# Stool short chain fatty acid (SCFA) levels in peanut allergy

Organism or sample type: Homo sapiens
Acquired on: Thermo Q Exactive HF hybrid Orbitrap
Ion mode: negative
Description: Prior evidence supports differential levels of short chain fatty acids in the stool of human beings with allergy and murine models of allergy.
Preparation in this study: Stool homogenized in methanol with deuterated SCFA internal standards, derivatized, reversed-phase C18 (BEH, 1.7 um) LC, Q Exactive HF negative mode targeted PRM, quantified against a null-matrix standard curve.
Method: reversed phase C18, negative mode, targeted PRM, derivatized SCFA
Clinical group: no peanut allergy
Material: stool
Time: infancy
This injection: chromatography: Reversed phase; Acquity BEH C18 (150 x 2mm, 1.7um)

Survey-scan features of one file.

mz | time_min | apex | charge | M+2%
334.1272 | 10.53 | 4.9e4 | - | -
189.0412 | 10.54 | 2.0e5 | - | -
344.1479 | 10.54 | 7.8e4 | - | -
233.0871 | 10.54 | 7.7e4 | - | -
174.0301 | 10.54 | 7.7e4 | - | -
244.1032 | 10.54 | 6.8e4 | - | -
245.0682 | 10.54 | 6.5e4 | - | -
317.1270 | 10.54 | 6.3e4 | - | -
358.1273 | 10.54 | 5.8e4 | - | -
163.0253 | 10.54 | 5.8e4 | - | -
268.1206 | 10.54 | 5.8e4 | - | -
325.1533 | 10.54 | 5.8e4 | - | -
168.0559 | 10.54 | 5.6e4 | - | -
153.0490 | 10.54 | 5.3e4 | - | -
210.0517 | 10.54 | 5.0e4 | - | -
274.1313 | 10.54 | 5.0e4 | - | -
172.0721 | 10.54 | 4.6e4 | - | -
156.0406 | 10.55 | 9.5e4 | - | -
304.1166 | 10.55 | 8.0e4 | - | -
198.0416 | 10.55 | 6.9e4 | - | -
360.1330 | 10.55 | 6.4e4 | - | -
156.0770 | 10.55 | 5.5e4 | - | -
170.0352 | 10.55 | 5.5e4 | - | -
211.0390 | 10.55 | 4.9e4 | - | -
201.0970 | 10.59 | 4.9e4 | - | -
179.0456 | 10.59 | 8.4e4 | - | -
301.1421 | 10.59 | 6.4e4 | - | -
229.1205 | 10.59 | 6.3e4 | - | -
261.0743 | 10.59 | 6.2e4 | - | -
378.1437 | 10.59 | 6.0e4 | - | -
243.0632 | 10.59 | 5.9e4 | - | -
264.0741 | 10.59 | 5.7e4 | - | -
300.1105 | 10.59 | 5.6e4 | - | -
363.1330 | 10.59 | 5.0e4 | - | -
174.0299 | 10.61 | 7.3e4 | - | -
319.1064 | 10.61 | 6.2e4 | - | -
198.0669 | 10.62 | 5.3e4 | - | -
278.0797 | 10.62 | 4.7e4 | - | -
174.0859 | 10.62 | 6.5e4 | - | -
305.1370 | 10.62 | 5.9e4 | - | -
